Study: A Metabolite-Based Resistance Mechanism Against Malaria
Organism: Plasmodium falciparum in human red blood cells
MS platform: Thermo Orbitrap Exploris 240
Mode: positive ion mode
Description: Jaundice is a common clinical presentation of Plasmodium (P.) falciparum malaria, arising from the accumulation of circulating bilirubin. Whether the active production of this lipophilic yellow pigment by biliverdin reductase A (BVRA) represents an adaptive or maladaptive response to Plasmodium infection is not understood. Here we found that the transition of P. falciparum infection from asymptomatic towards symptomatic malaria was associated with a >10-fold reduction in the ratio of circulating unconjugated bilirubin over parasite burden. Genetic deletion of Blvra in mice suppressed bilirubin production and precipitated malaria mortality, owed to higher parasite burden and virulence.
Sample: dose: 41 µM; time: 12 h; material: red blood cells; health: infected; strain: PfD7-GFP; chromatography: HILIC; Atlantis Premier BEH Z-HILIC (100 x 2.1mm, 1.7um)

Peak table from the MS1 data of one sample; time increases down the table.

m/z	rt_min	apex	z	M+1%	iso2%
756.4501	15.00	1.6e5	-	-	-
841.9991	15.00	1.5e5	-	-	-
839.5541	15.00	1.4e5	-	-	-
795.6839	15.00	1.1e5	-	-	-
843.1087	15.00	9.4e4	-	-	-
794.1025	15.00	9.4e4	-	-	-
846.5526	15.00	9.1e4	-	-	-
796.4207	15.02	1.9e5	-	-	-
892.9973	15.02	1.8e5	-	-	-
844.7186	15.02	1.6e5	-	-	-
839.1093	15.02	1.6e5	-	-	-
723.1922	15.02	1.5e5	-	-	-
723.3352	15.02	1.3e5	-	-	-
845.1621	15.02	1.3e5	-	-	-
887.5849	15.02	1.3e5	-	-	-
805.7406	15.02	1.2e5	-	-	-
759.7022	15.02	1.1e5	-	-	-
845.9981	15.02	8.0e4	-	-	-
889.1145	15.02	7.5e4	-	-	-
158.9610	15.02	7.5e4	-	-	-
838.5545	15.03	1.6e5	-	-	-
798.5264	15.03	1.5e5	-	-	-
887.8213	15.03	9.7e4	-	-	-
838.4986	15.03	9.3e4	-	-	-
838.3866	15.03	8.7e4	-	-	-
303.8832	15.03	6.6e4	-	-	-
844.2732	15.05	3.2e5	-	-	-
837.9417	15.05	2.3e5	-	-	-
840.7766	15.05	1.8e5	-	-	-
894.3494	15.05	1.5e5	-	-	-
838.2744	15.05	1.5e5	1	65	-
857.6689	15.05	1.4e5	-	-	-
802.1550	15.05	1.3e5	-	-	-
798.9447	15.05	1.2e5	-	-	-
888.5281	15.05	9.3e4	-	-	-
886.3513	15.05	6.8e4	-	-	-
805.6358	15.06	2.1e5	-	-	-
840.8337	15.06	1.3e5	-	-	-
805.5301	15.06	1.3e5	-	-	-
799.7877	15.06	1.2e5	-	-	-
760.1985	15.06	1.2e5	-	-	-
887.4080	15.06	1.1e5	-	-	-
885.4650	15.06	1.1e5	-	-	-
889.1748	15.08	1.7e5	-	-	-
793.9452	15.08	1.6e5	-	-	-
839.7767	15.08	1.3e5	-	-	-
888.8208	15.08	1.1e5	-	-	-
837.3866	15.08	1.1e5	-	-	-
251.1850	15.08	7.6e4	-	-	-
889.6455	15.10	2.6e5	-	-	-
799.0525	15.10	2.3e5	-	-	-
800.4181	15.10	1.5e5	-	-	-
839.7204	15.10	1.5e5	-	-	-
805.4253	15.10	1.0e5	-	-	-
894.5233	15.10	9.7e4	-	-	-
813.2139	15.10	9.0e4	-	-	-
896.2894	15.11	1.5e5	-	-	-
799.7342	15.11	1.4e5	-	-	-
798.3166	15.11	1.3e5	-	-	-
839.9994	15.11	1.1e5	-	-	-
756.6001	15.11	1.1e5	-	-	-
723.1443	15.11	9.3e4	-	-	-
721.2398	15.13	4.9e5	-	-	-
721.2876	15.13	3.6e5	-	-	-
890.1169	15.13	1.6e5	-	-	-
800.2085	15.13	1.5e5	-	-	-
721.5737	15.13	1.5e5	-	-	-
887.2307	15.13	1.4e5	-	-	-
795.6315	15.13	1.3e5	-	-	-
347.2284	15.13	8.8e4	-	-	-
892.5890	15.13	8.2e4	-	-	-
838.7202	15.14	2.8e5	-	-	-
723.3833	15.14	2.0e5	-	-	-
858.2264	15.14	1.8e5	-	-	-
888.3505	15.14	1.8e5	-	-	-
850.5033	15.14	1.7e5	-	-	-
850.5593	15.14	1.7e5	-	-	-
756.5008	15.14	1.3e5	-	-	-
758.5008	15.14	1.1e5	-	-	-
796.2108	15.16	3.4e5	-	-	-
889.8810	15.16	3.0e5	-	-	-
841.9453	15.16	1.7e5	-	-	-
838.3323	15.16	1.6e5	-	-	-
795.5796	15.16	1.6e5	-	-	-
843.3307	15.16	1.5e5	-	-	-
793.2609	15.16	1.4e5	-	-	-
858.3382	15.16	1.2e5	-	-	-
839.3876	15.16	1.1e5	2	107	-
847.1636	15.16	9.9e4	-	-	-
838.4420	15.16	9.7e4	-	-	-
844.9963	15.16	9.3e4	-	-	-
849.7714	15.16	9.2e4	3	111	-
837.2802	15.16	8.4e4	-	-	-
98.9679	15.16	6.7e4	-	-	-
842.7770	15.17	3.0e5	-	-	-
893.2938	15.17	2.7e5	-	-	-
858.1144	15.17	2.2e5	-	-	-
798.5789	15.17	2.1e5	-	-	-
756.5502	15.17	1.6e5	-	-	-
839.4425	15.17	1.6e5	-	-	-
858.2818	15.17	1.6e5	-	-	-
813.1621	15.17	1.2e5	-	-	-
793.2077	15.17	1.1e5	-	-	-
896.0565	15.17	8.8e4	-	-	-
838.8876	15.19	2.9e5	1	40	-
794.6312	15.19	2.5e5	-	-	-
319.0718	15.19	2.3e5	-	-	-
797.8422	15.19	2.0e5	-	-	-
813.1101	15.19	1.8e5	-	-	-
885.5209	15.19	8.4e4	-	-	-
895.1712	15.19	8.3e4	-	-	-
88.5797	15.19	7.3e4	-	-	-
843.7790	15.20	4.5e5	-	-	-
794.8934	15.20	2.7e5	-	-	-
795.4201	15.20	1.8e5	-	-	-
850.1683	15.20	1.7e5	-	-	-
893.5863	15.20	1.3e5	-	-	-
892.7611	15.20	1.3e5	-	-	-
805.5307	15.20	1.2e5	-	-	-
845.0531	15.20	7.9e4	-	-	-
889.0579	15.20	7.7e4	-	-	-
797.7900	15.22	1.7e5	-	-	-
796.6843	15.22	1.5e5	-	-	-
892.6467	15.22	1.5e5	-	-	-
759.7011	15.22	1.4e5	-	-	-
805.4771	15.22	1.3e5	-	-	-
840.9441	15.23	2.7e5	-	-	-
723.3349	15.23	2.0e5	-	-	-
723.2395	15.23	1.8e5	-	-	-
794.2083	15.23	1.3e5	-	-	-
798.8942	15.23	1.2e5	-	-	-
765.5047	15.23	9.7e4	-	-	-
892.7040	15.23	9.3e4	-	-	-
182.9849	15.23	7.6e4	-	-	-
837.2189	15.25	1.7e5	-	-	-
892.2924	15.25	1.5e5	-	-	-
794.4724	15.25	1.3e5	-	-	-
802.2602	15.25	1.3e5	-	-	-
887.0566	15.25	1.1e5	-	-	-
795.8929	15.25	9.7e4	-	-	-
887.9982	15.25	8.8e4	-	-	-
721.1921	15.26	3.0e5	-	-	-
800.0495	15.26	1.8e5	-	-	-
837.9962	15.26	1.7e5	-	-	-
844.8852	15.26	1.3e5	-	-	-
794.1562	15.26	1.3e5	-	-	-
891.4115	15.26	1.2e5	-	-	-
158.9610	15.26	8.8e4	-	-	-
494.8110	15.26	8.1e4	-	-	-
886.4106	15.28	9.8e4	-	-	-
130.0860	15.28	6.7e4	-	-	-
813.3746	15.28	6.6e4	-	-	-
846.8299	15.29	3.3e5	-	-	-
805.6882	15.29	1.9e5	-	-	-
885.4654	15.29	1.3e5	-	-	-
755.0998	15.29	1.3e5	-	-	-
894.2900	15.29	1.1e5	-	-	-
837.3873	15.29	9.7e4	-	-	-
843.2202	15.31	1.5e5	-	-	-
893.6430	15.31	1.3e5	-	-	-
765.4042	15.31	1.2e5	-	-	-
839.1645	15.31	1.2e5	-	-	-
893.5270	15.31	1.1e5	-	-	-
844.9420	15.31	9.4e4	2	92	-
584.0881	15.33	3.7e5	1	22	-
405.0089	15.33	2.6e5	-	-	-
688.5019	15.33	1.4e5	-	-	-
756.3998	15.33	1.4e5	-	-	-
888.7622	15.33	1.1e5	-	-	-
303.8832	15.33	9.0e4	-	-	-
589.0436	15.33	8.5e4	-	-	-
840.1657	15.34	2.1e5	-	-	-
843.0009	15.34	1.7e5	-	-	-
888.9394	15.34	1.5e5	-	-	-
805.5820	15.34	1.4e5	-	-	-
721.5734	15.34	1.4e5	-	-	-
890.1184	15.34	1.2e5	-	-	-
798.8417	15.34	1.1e5	-	-	-
813.2155	15.34	8.3e4	-	-	-
422.0356	15.34	8.0e4	-	-	-
796.0523	15.36	2.0e5	-	-	-
892.1748	15.36	1.8e5	-	-	-
759.0995	15.36	1.8e5	-	-	-
800.3660	15.36	1.7e5	-	-	-
858.3943	15.36	1.6e5	-	-	-
795.7892	15.36	1.2e5	-	-	-
896.8776	15.36	1.1e5	-	-	-
885.5763	15.36	1.1e5	-	-	-
885.5211	15.36	1.1e5	-	-	-
842.0537	15.37	1.7e5	1	71	-
795.5794	15.37	1.1e5	-	-	-
886.4662	15.37	1.0e5	-	-	-
889.1137	15.37	8.9e4	-	-	-
758.5508	15.39	1.6e5	-	-	-
838.6093	15.39	1.5e5	-	-	-
858.1701	15.39	1.4e5	-	-	-
759.1501	15.39	1.4e5	-	-	-
798.6315	15.39	1.3e5	-	-	-
838.3289	15.39	1.0e5	-	-	-
844.8298	15.39	1.0e5	-	-	-
846.1628	15.39	9.8e4	-	-	-
795.0509	15.40	1.4e5	-	-	-
756.6499	15.40	1.1e5	-	-	-
890.2342	15.40	1.1e5	-	-	-
794.2604	15.40	7.1e4	-	-	-
813.2681	15.42	1.7e5	-	-	-
794.1027	15.42	1.2e5	-	-	-
839.8327	15.42	1.2e5	-	-	-
892.0572	15.43	1.9e5	-	-	-
760.0473	15.43	1.3e5	-	-	-
894.4083	15.43	9.8e4	-	-	-
798.6842	15.43	9.8e4	-	-	-
795.5241	15.43	9.3e4	-	-	-
846.1083	15.43	8.9e4	-	-	-
848.1073	15.43	8.3e4	-	-	-
798.1055	15.45	2.5e5	-	-	-
794.7361	15.45	2.5e5	-	-	-
838.5534	15.45	1.7e5	-	-	-
889.5267	15.45	1.5e5	-	-	-
757.9508	15.45	1.3e5	-	-	-
797.6327	15.45	1.3e5	-	-	-
847.9406	15.45	1.2e5	-	-	-
857.1682	15.45	1.2e5	-	-	-
756.5508	15.45	1.1e5	-	-	-
792.9979	15.45	7.9e4	-	-	-
61.0395	15.45	7.5e4	-	-	-
794.9463	15.46	1.9e5	-	-	-
887.2907	15.46	1.8e5	-	-	-
794.5769	15.46	1.8e5	-	-	-
891.4687	15.46	1.7e5	-	-	-
839.6645	15.46	1.5e5	-	-	-
760.3979	15.46	9.9e4	-	-	-
849.1650	15.46	8.7e4	-	-	-
185.9830	15.48	3.1e5	-	-	-
890.2920	15.48	2.1e5	-	-	-
892.8784	15.48	2.0e5	-	-	-
847.1063	15.48	1.9e5	-	-	-
794.5254	15.48	1.9e5	-	-	-
887.9981	15.48	1.7e5	-	-	-
885.3523	15.48	1.6e5	-	-	-
799.7348	15.48	1.5e5	-	-	-
895.7596	15.48	1.1e5	-	-	-
839.2786	15.48	1.0e5	-	-	-
895.9357	15.48	9.2e4	-	-	-
846.8856	15.49	3.8e5	-	-	-
893.5856	15.49	1.4e5	-	-	-
795.6311	15.49	1.3e5	-	-	-
890.1764	15.51	2.5e5	-	-	-
798.0527	15.51	2.4e5	-	-	-
838.6106	15.51	2.1e5	-	-	-
839.3874	15.51	2.1e5	-	-	-
793.3666	15.51	1.7e5	-	-	-
798.9464	15.51	1.5e5	-	-	-
888.8796	15.51	1.4e5	-	-	-
210.1096	15.51	7.6e4	-	-	-
842.6107	15.52	3.1e5	-	-	-
839.6103	15.52	3.0e5	-	-	-
887.8211	15.52	1.6e5	-	-	-
889.4677	15.52	1.3e5	-	-	-
887.2323	15.52	1.2e5	-	-	-
888.7044	15.52	1.1e5	-	-	-
885.7987	15.52	9.9e4	-	-	-
836.5523	15.52	9.2e4	-	-	-
796.5797	15.54	1.8e5	-	-	-
758.3013	15.54	1.6e5	-	-	-
838.3872	15.54	1.3e5	-	-	-
847.2184	15.54	1.2e5	-	-	-
151.0962	15.54	1.1e5	-	-	-
98.9744	15.54	9.9e4	-	-	-
839.5543	15.56	2.4e5	2	71	-
886.5838	15.56	2.1e5	-	-	-
801.6292	15.56	1.9e5	-	-	-
779.7909	15.56	1.8e5	-	-	-
779.8823	15.56	1.5e5	-	-	-
838.3296	15.56	1.5e5	-	-	-
793.9444	15.56	1.5e5	-	-	-
125.9860	15.57	3.9e5	-	-	-
800.0499	15.57	3.2e5	1	29	-
798.4737	15.57	1.9e5	-	-	-
887.8793	15.57	1.4e5	-	-	-
896.2901	15.57	1.3e5	-	-	-
837.9403	15.59	2.2e5	2	55	-
688.5929	15.59	2.0e5	-	-	-
888.4090	15.59	1.7e5	-	-	-
757.9992	15.59	1.6e5	2	89	-
894.2899	15.59	1.6e5	-	-	-
721.5740	15.59	1.4e5	-	-	-
794.9986	15.59	1.2e5	-	-	-
888.4667	15.59	1.1e5	-	-	-
835.5530	15.59	9.2e4	-	-	-
799.6316	15.60	3.6e5	-	-	-
837.8866	15.60	2.5e5	3	98	-
758.1507	15.60	2.3e5	-	-	-
892.2342	15.60	2.2e5	-	-	-
759.0494	15.60	1.6e5	-	-	-
888.6446	15.60	1.5e5	-	-	-
847.7726	15.60	9.7e4	-	-	-
796.4214	15.62	3.6e5	-	-	-
798.9990	15.62	3.5e5	-	-	-
844.7187	15.62	2.2e5	-	-	-
759.7017	15.62	1.8e5	-	-	-
805.7921	15.62	1.7e5	-	-	-
848.6700	15.62	8.3e4	-	-	-
798.4208	15.63	2.7e5	-	-	-
850.1684	15.63	2.4e5	-	-	-
795.5262	15.63	2.2e5	-	-	-
757.7021	15.63	2.0e5	-	-	-
792.3666	15.63	1.9e5	-	-	-
794.3154	15.63	1.7e5	-	-	-
837.4964	15.63	1.5e5	-	-	-
760.0968	15.63	1.4e5	-	-	-
758.4003	15.63	1.4e5	-	-	-
793.4740	15.63	1.2e5	-	-	-
839.2206	15.65	2.5e5	-	-	-
858.1706	15.65	2.3e5	-	-	-
298.1869	15.65	2.0e5	-	-	-
845.9943	15.65	1.8e5	-	-	-
892.2917	15.65	1.8e5	-	-	-
889.3508	15.65	1.6e5	-	-	-
840.2205	15.66	3.9e5	-	-	-
892.9386	15.66	1.8e5	-	-	-
688.5473	15.66	1.8e5	-	-	-
839.3330	15.66	1.4e5	-	-	-
889.1745	15.66	1.2e5	-	-	-
805.5293	15.68	2.5e5	-	-	-
756.6002	15.68	2.4e5	-	-	-
758.1008	15.68	1.9e5	-	-	-
892.3522	15.68	1.5e5	-	-	-
849.8799	15.68	1.3e5	-	-	-
844.9997	15.68	1.2e5	-	-	-
897.9362	15.68	1.2e5	-	-	-
723.0958	15.68	1.0e5	-	-	-
765.5038	15.68	9.7e4	-	-	-
840.6102	15.69	4.8e5	-	-	-
798.1051	15.69	2.8e5	-	-	-
799.7862	15.69	2.5e5	-	-	-
886.2327	15.69	1.9e5	-	-	-
487.2127	15.69	1.3e5	-	-	-
760.2477	15.71	2.3e5	-	-	-
799.6836	15.71	2.3e5	-	-	-
756.9509	15.71	1.6e5	-	-	-
805.8461	15.71	1.5e5	-	-	-
845.9412	15.71	1.5e5	-	-	-
798.7367	15.71	1.2e5	-	-	-
894.4069	15.72	2.7e5	-	-	-
839.2774	15.72	2.4e5	-	-	-
802.3669	15.72	2.3e5	-	-	-
846.6066	15.72	2.0e5	-	-	-
850.1116	15.72	1.9e5	-	-	-
892.4100	15.72	1.9e5	-	-	-
887.1744	15.72	1.7e5	-	-	-
836.2746	15.72	1.3e5	-	-	-
843.3308	15.74	2.5e5	-	-	-
796.6831	15.74	1.8e5	-	-	-
843.1109	15.74	1.7e5	-	-	-
813.4286	15.74	1.4e5	-	-	-
893.3525	15.75	3.9e5	1	65	-
887.9394	15.75	3.4e5	-	-	-
896.4661	15.75	2.8e5	-	-	-
723.1920	15.75	2.8e5	-	-	-
800.2605	15.75	2.4e5	-	-	-
844.7747	15.75	2.2e5	-	-	-
758.0010	15.75	2.0e5	-	-	-
836.1652	15.75	1.5e5	-	-	-
858.0599	15.75	1.4e5	-	-	-
889.0595	15.75	1.2e5	-	-	-
846.8855	15.77	3.2e5	-	-	-
798.4735	15.77	3.2e5	-	-	-
795.3675	15.77	2.6e5	-	-	-
849.3851	15.77	2.0e5	-	-	-
886.5276	15.77	1.4e5	-	-	-
721.3832	15.78	5.5e5	-	-	-
896.5253	15.78	5.3e5	-	-	-
846.8301	15.78	4.4e5	-	-	-
813.2153	15.78	3.3e5	-	-	-
896.5843	15.78	3.3e5	-	-	-
887.9971	15.78	3.3e5	-	-	-
759.1505	15.78	3.1e5	-	-	-
887.4664	15.78	3.0e5	1	64	-
802.4185	15.78	3.0e5	-	-	-
800.2080	15.78	2.9e5	-	-	-
762.0964	15.78	2.8e5	-	-	-
891.5279	15.78	2.6e5	-	-	-
839.9978	15.78	2.3e5	-	-	-
794.4724	15.78	2.3e5	-	-	-
798.5263	15.78	2.1e5	-	-	-
848.0535	15.78	2.0e5	-	-	-
837.3303	15.78	1.9e5	-	-	-
849.5534	15.78	1.4e5	-	-	-
796.2630	15.80	5.8e5	-	-	-
894.0547	15.80	4.8e5	-	-	-
794.9978	15.80	3.1e5	-	-	-
891.9398	15.80	3.0e5	-	-	-
93.4698	15.80	2.7e5	-	-	-
795.4730	15.80	2.5e5	-	-	-
858.4502	15.80	2.1e5	-	-	-
845.6628	15.80	2.1e5	-	-	-
721.0491	15.80	1.9e5	-	-	-
896.3473	15.80	1.9e5	-	-	-
93.5007	15.80	1.7e5	-	-	-
